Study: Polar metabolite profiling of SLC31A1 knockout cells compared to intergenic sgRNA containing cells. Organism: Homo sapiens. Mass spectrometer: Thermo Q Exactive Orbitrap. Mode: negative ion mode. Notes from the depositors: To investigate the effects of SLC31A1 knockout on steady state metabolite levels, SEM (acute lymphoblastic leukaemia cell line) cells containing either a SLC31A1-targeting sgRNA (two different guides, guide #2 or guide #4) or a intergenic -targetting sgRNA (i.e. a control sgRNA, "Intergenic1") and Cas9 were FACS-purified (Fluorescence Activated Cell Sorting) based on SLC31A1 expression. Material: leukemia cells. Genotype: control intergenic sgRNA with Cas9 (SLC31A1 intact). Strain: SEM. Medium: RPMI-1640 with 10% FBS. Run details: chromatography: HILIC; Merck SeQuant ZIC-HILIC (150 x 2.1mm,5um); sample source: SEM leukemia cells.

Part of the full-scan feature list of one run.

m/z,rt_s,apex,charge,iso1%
108.003,348,4.4e5,-,-
184.025,348,4.3e5,-,-
87.997,349,1.0e6,-,-
270.062,349,9.6e5,-,-
428.932,349,4.4e5,-,-
154.051,349,4.0e5,-,-
135.030,350,8.7e5,-,-
791.018,350,5.2e5,-,-
169.062,352,5.3e5,-,-
220.179,352,3.6e5,-,-
229.035,352,3.1e5,-,-
626.954,353,5.7e5,-,-
472.943,353,4.4e5,-,-
153.947,353,4.1e5,-,-
323.982,353,3.6e5,-,-
82.996,353,1.9e5,-,-
169.008,354,4.0e5,-,-
143.108,354,3.8e5,-,-
99.009,354,2.5e5,-,-
152.985,355,7.1e5,-,-
258.093,355,5.5e5,-,-
307.129,355,3.7e5,-,-
247.063,356,1.7e6,-,-
303.053,356,1.3e6,-,-
307.084,356,7.7e5,-,-
117.019,356,7.0e5,-,-
451.089,356,4.7e5,-,-
147.020,356,3.6e5,-,-
395.756,356,3.3e5,-,-
73.029,357,5.5e5,-,-
463.090,357,4.0e5,-,-
161.009,357,3.4e5,-,-
71.014,359,5.1e5,-,-
173.045,359,5.1e5,-,-
246.067,359,3.3e5,-,-
176.056,359,3.0e5,-,-
168.046,359,2.6e5,-,-
125.024,360,6.8e5,-,-
82.030,360,5.4e5,-,-
553.002,360,3.7e5,-,-
322.980,360,3.5e5,-,-
101.024,361,1.3e6,-,-
274.000,361,4.1e5,-,-
394.873,361,2.8e5,-,-
395.183,362,9.8e5,-,-
396.934,362,4.2e5,-,-
173.028,362,3.2e5,-,-
121.041,362,2.6e5,-,-
277.018,362,1.9e5,-,-
108.003,363,4.0e5,-,-
135.971,363,3.5e5,-,-
395.052,363,3.2e5,-,-
98.994,363,2.3e5,-,-
229.083,364,4.6e5,-,-
126.020,364,2.9e5,-,-
106.996,365,9.1e5,-,-
288.917,365,6.6e5,-,-
815.925,368,2.3e5,-,-
165.041,368,2.3e5,-,-
88.218,368,1.7e5,-,-
98.025,369,2.2e6,-,-
260.969,369,1.8e5,-,-
108.003,370,3.5e5,-,-
154.051,370,3.3e5,-,-
257.870,370,2.4e5,-,-
152.985,371,6.0e5,-,-
171.139,371,3.3e5,-,-
290.991,371,2.6e5,-,-
701.028,371,2.1e5,-,-
791.018,372,3.3e5,-,-
828.897,372,3.2e5,-,-
451.089,372,2.9e5,-,-
395.053,372,2.8e5,-,-
372.958,372,2.1e5,-,-
627.948,372,1.9e5,-,-
395.167,373,7.8e5,-,-
306.971,373,5.6e5,-,-
283.264,373,1.7e5,-,-
395.178,375,1.1e6,-,-
394.749,375,5.9e5,-,-
394.885,375,3.7e5,-,-
335.079,375,2.5e5,-,-
774.948,376,3.4e5,-,-
184.025,376,2.5e5,-,-
310.977,376,2.0e5,-,-
113.024,377,3.9e5,-,-
84.332,377,2.0e5,-,-
214.119,377,2.0e5,-,-
154.015,378,2.1e6,1,13
148.994,378,1.6e6,-,-
345.065,378,1.9e5,-,-
305.068,378,1.8e5,-,-
776.961,378,1.7e5,-,-
320.068,379,6.2e5,-,-
203.083,379,4.1e5,-,-
154.996,379,3.5e5,-,-
109.029,379,2.2e5,-,-
176.056,379,2.0e5,-,-
146.046,379,1.9e5,-,-
255.015,380,2.8e5,-,-
197.991,381,4.2e5,-,-
148.044,381,2.1e5,-,-
154.058,383,7.4e5,-,-
395.015,383,3.8e5,-,-
690.031,383,2.7e5,-,-
835.910,383,2.0e5,-,-
169.098,383,1.7e5,-,-
111.009,384,1.4e6,-,-
537.009,384,4.5e5,-,-
239.020,384,1.9e5,-,-
142.051,384,1.7e5,-,-
201.088,385,1.5e6,1,14
197.994,385,4.4e5,-,-
197.996,385,3.6e5,-,-
88.107,385,2.3e5,-,-
341.052,385,1.7e5,-,-
106.996,386,6.3e5,-,-
141.019,386,5.4e5,-,-
410.960,386,2.5e5,-,-
166.015,386,1.8e5,-,-
177.041,387,8.1e5,-,-
100.040,387,7.8e5,-,-
157.123,387,4.0e5,-,-
327.073,387,2.2e5,-,-
111.020,388,3.1e5,-,-
85.029,388,2.5e5,-,-
221.030,388,1.9e5,-,-
280.104,390,3.2e5,-,-
197.977,390,2.5e5,-,-
159.030,391,1.4e6,-,-
568.982,391,7.7e5,-,-
366.971,391,6.5e5,-,-
153.992,391,5.3e5,-,-
834.905,391,3.7e5,-,-
791.018,391,1.9e5,-,-
392.100,391,1.7e5,-,-
286.919,392,1.1e6,-,-
460.900,392,6.0e5,-,-
238.036,392,2.8e5,-,-
99.009,392,2.4e5,-,-
459.905,392,2.2e5,-,-
153.992,393,3.9e5,-,-
155.010,395,1.2e6,-,-
108.003,395,2.3e5,-,-
157.062,396,1.0e6,1,11
293.068,396,2.2e5,-,-
139.051,398,1.5e6,1,9
215.067,398,1.9e5,-,-
115.076,400,2.0e5,-,-
458.902,401,1.1e6,-,-
689.028,401,6.2e5,-,-
394.752,401,3.8e5,-,-
475.002,401,2.8e5,-,-
463.073,401,2.4e5,-,-
171.139,402,2.2e5,-,-
197.977,403,2.7e5,-,-
101.061,403,1.8e5,-,-
227.067,406,2.5e5,-,-
173.001,407,3.3e5,-,-
397.025,407,3.1e5,-,-
240.063,407,2.4e5,-,-
270.101,408,2.9e5,-,-
344.976,408,2.1e5,-,-
359.023,408,2.1e5,-,-
147.030,409,1.1e6,-,-
350.078,409,2.3e5,-,-
349.040,409,1.7e5,-,-
369.014,410,2.5e6,1,16
327.057,410,1.6e6,-,-
351.074,410,8.3e5,-,-
206.067,410,6.9e5,-,-
446.990,410,6.6e5,-,-
403.088,410,4.9e5,-,-
266.998,410,3.3e5,-,-
378.085,410,2.9e5,-,-
388.088,410,2.4e5,-,-
293.034,410,1.8e5,-,-
334.047,411,2.0e6,-,-
345.027,411,6.4e5,-,-
288.044,411,4.9e5,-,-
330.083,411,3.5e5,-,-
307.048,411,3.0e5,-,-
433.098,411,2.1e5,-,-
185.057,411,1.9e5,-,-
359.043,411,1.7e5,-,-
181.062,411,1.7e5,-,-
215.056,413,2.0e6,1,11
319.048,413,7.1e5,-,-
782.950,413,6.6e5,1,34
173.017,413,5.3e5,-,-
242.067,413,5.2e5,-,-
122.991,413,5.1e5,-,-
659.015,413,4.9e5,-,-
173.003,413,4.4e5,-,-
176.056,413,3.9e5,-,-
276.072,413,3.8e5,-,-
173.016,413,3.6e5,-,-
539.006,413,3.5e5,-,-
115.040,413,3.3e5,-,-
269.078,413,3.1e5,-,-
125.002,413,2.9e5,-,-
116.035,413,2.8e5,-,-
363.074,413,2.7e5,-,-
373.078,413,2.7e5,-,-
387.075,413,2.0e5,-,-
407.083,413,2.0e5,-,-
229.958,413,1.8e5,-,-
125.995,413,1.7e5,-,-
313.057,414,1.8e6,1,15
101.024,414,1.8e6,-,-
730.992,414,1.2e6,1,33
379.069,414,1.1e6,1,16
273.061,414,1.1e6,-,-
434.062,414,9.9e5,-,-
760.969,414,8.1e5,1,35
349.058,414,7.9e5,-,-
507.079,414,7.1e5,-,-
752.976,414,6.9e5,1,43
117.019,414,6.7e5,-,-
122.007,414,5.7e5,-,-
91.249,414,4.3e5,-,-
386.972,414,3.9e5,-,-
272.077,414,3.7e5,-,-
317.068,414,3.4e5,-,-
343.067,414,3.4e5,-,-
451.090,414,3.4e5,-,-
211.025,414,3.3e5,-,-
184.062,414,3.1e5,-,-
373.059,414,2.9e5,-,-
304.068,414,2.9e5,-,-
535.074,414,2.8e5,-,-
233.067,414,2.7e5,-,-
246.062,414,2.7e5,-,-
134.049,414,2.6e5,-,-
154.996,414,2.5e5,-,-
255.062,414,2.5e5,-,-
415.088,414,2.5e5,-,-
216.051,414,2.4e5,-,-
274.057,414,2.3e5,-,-
220.083,414,2.3e5,-,-
151.051,414,2.1e5,-,-
212.057,414,2.1e5,-,-
157.051,414,2.0e5,-,-
358.078,414,2.0e5,-,-
136.040,414,2.0e5,-,-
355.067,414,1.8e5,-,-
205.035,415,1.6e6,-,-
150.002,415,1.2e6,-,-
271.046,415,1.0e6,-,-
167.005,415,9.3e5,-,-
234.062,415,7.9e5,-,-
292.011,415,7.4e5,1,25
131.035,415,7.1e5,-,-
364.057,415,6.9e5,-,-
203.056,415,5.6e5,-,-
197.031,415,5.4e5,-,-
73.029,415,5.3e5,-,-
300.073,415,5.3e5,-,-
315.072,415,4.8e5,-,-
333.046,415,4.5e5,-,-
214.036,415,4.4e5,-,-
264.072,415,3.8e5,-,-
185.046,415,3.6e5,-,-
123.015,415,3.4e5,-,-
378.073,415,3.4e5,-,-
399.024,415,3.2e5,-,-
224.057,415,3.1e5,-,-
286.057,415,3.0e5,-,-
389.053,415,3.0e5,-,-
332.062,415,2.9e5,-,-
268.046,415,2.8e5,-,-
368.982,415,2.7e5,-,-
371.062,415,2.2e5,-,-
275.077,415,2.1e5,-,-
248.049,415,2.1e5,-,-
196.025,415,2.1e5,-,-
356.063,415,2.0e5,-,-
284.078,415,2.0e5,-,-
160.062,415,1.9e5,-,-
87.045,415,1.9e5,-,-
172.062,415,1.8e5,-,-
327.036,415,1.7e5,-,-
219.051,416,2.3e6,-,-
331.067,416,1.7e6,-,-
241.020,416,1.7e6,-,-
465.069,416,1.5e6,1,21
391.069,416,1.3e6,-,-
259.046,416,1.2e6,-,-
229.035,416,1.0e6,-,-
347.062,416,9.6e5,-,-
290.057,416,9.4e5,-,-
228.051,416,9.1e5,-,-
221.067,416,8.0e5,-,-
361.078,416,7.9e5,-,-
261.042,416,7.4e5,-,-
139.040,416,6.7e5,-,-
333.083,416,6.0e5,-,-
83.014,416,5.9e5,-,-
132.030,416,5.7e5,-,-
403.069,416,5.2e5,-,-
232.046,416,5.0e5,-,-
464.073,416,4.9e5,-,-
279.072,416,4.6e5,-,-
316.068,416,4.2e5,-,-
390.073,416,4.1e5,-,-
243.051,416,3.6e5,-,-
256.046,416,3.6e5,-,-
202.072,416,3.5e5,-,-
244.046,416,3.3e5,-,-
449.075,416,3.2e5,-,-
393.085,416,3.0e5,-,-
127.040,416,3.0e5,-,-
126.020,416,2.8e5,-,-
153.031,416,2.7e5,-,-
133.014,416,2.7e5,-,-
285.062,416,2.6e5,-,-
218.067,416,2.6e5,-,-
240.051,416,2.6e5,-,-
491.085,416,2.5e5,-,-
607.096,416,2.5e5,-,-
144.030,416,2.5e5,-,-
312.073,416,2.5e5,-,-
333.063,416,2.4e5,-,-
401.073,416,2.3e5,-,-
565.087,416,2.3e5,-,-
421.099,416,2.1e5,-,-
282.062,416,2.0e5,-,-
346.078,416,1.8e5,-,-
475.089,416,1.8e5,-,-
478.088,416,1.7e5,-,-
321.064,417,2.4e6,1,9
247.063,417,2.1e6,-,-
87.009,417,1.9e6,-,-
171.030,417,1.8e6,-,-
329.052,417,1.6e6,1,17
291.036,417,1.5e6,1,14
277.056,417,1.1e6,-,-
395.063,417,1.1e6,-,-
303.072,417,1.0e6,-,-
175.025,417,9.6e5,-,-
463.090,417,8.2e5,-,-
108.045,417,7.5e5,-,-
421.079,417,6.8e5,-,-
305.068,417,6.3e5,-,-
169.014,417,6.2e5,-,-
246.067,417,5.4e5,-,-
389.073,417,5.4e5,-,-
85.029,417,5.1e5,-,-
320.068,417,5.1e5,-,-
141.031,417,5.0e5,-,-
433.079,417,5.0e5,-,-
479.085,417,4.7e5,-,-
537.090,417,4.6e5,-,-
405.067,417,4.2e5,-,-
164.035,417,3.4e5,-,-
166.051,417,3.3e5,-,-
375.057,417,3.2e5,-,-
114.020,417,2.9e5,-,-
183.041,417,2.8e5,-,-
260.041,417,2.8e5,-,-
285.025,417,2.8e5,-,-
262.057,417,2.7e5,-,-
357.047,417,2.6e5,-,-
151.040,417,2.5e5,-,-
731.037,417,2.4e5,-,-
283.046,417,2.3e5,-,-
226.036,417,2.3e5,-,-
341.052,417,2.2e5,-,-
225.040,417,2.1e5,-,-
210.041,417,2.0e5,-,-
188.028,417,2.0e5,-,-
447.095,417,1.9e5,-,-
139.999,418,2.4e6,-,-
245.030,418,1.0e6,-,-
409.079,418,6.9e5,-,-
142.999,418,6.3e5,-,-
168.030,418,6.1e5,-,-
217.052,418,5.3e5,-,-
197.977,418,3.5e5,-,-
245.067,418,3.4e5,-,-
122.025,418,3.1e5,-,-
289.038,418,2.8e5,-,-
462.093,418,2.7e5,-,-
96.993,418,2.6e5,-,-
270.062,418,2.6e5,-,-
551.105,418,2.3e5,-,-
521.095,418,2.3e5,-,-
517.012,418,2.1e5,-,-
381.084,418,2.1e5,-,-
199.072,418,2.0e5,-,-
408.083,418,2.0e5,-,-
345.083,418,1.9e5,-,-
250.057,418,1.9e5,-,-
423.095,418,1.8e5,-,-
199.035,418,1.8e5,-,-
233.030,419,2.1e6,1,12
127.004,419,1.8e6,-,-
235.046,419,1.7e6,-,-
520.960,419,4.3e5,-,-
220.046,419,3.8e5,-,-
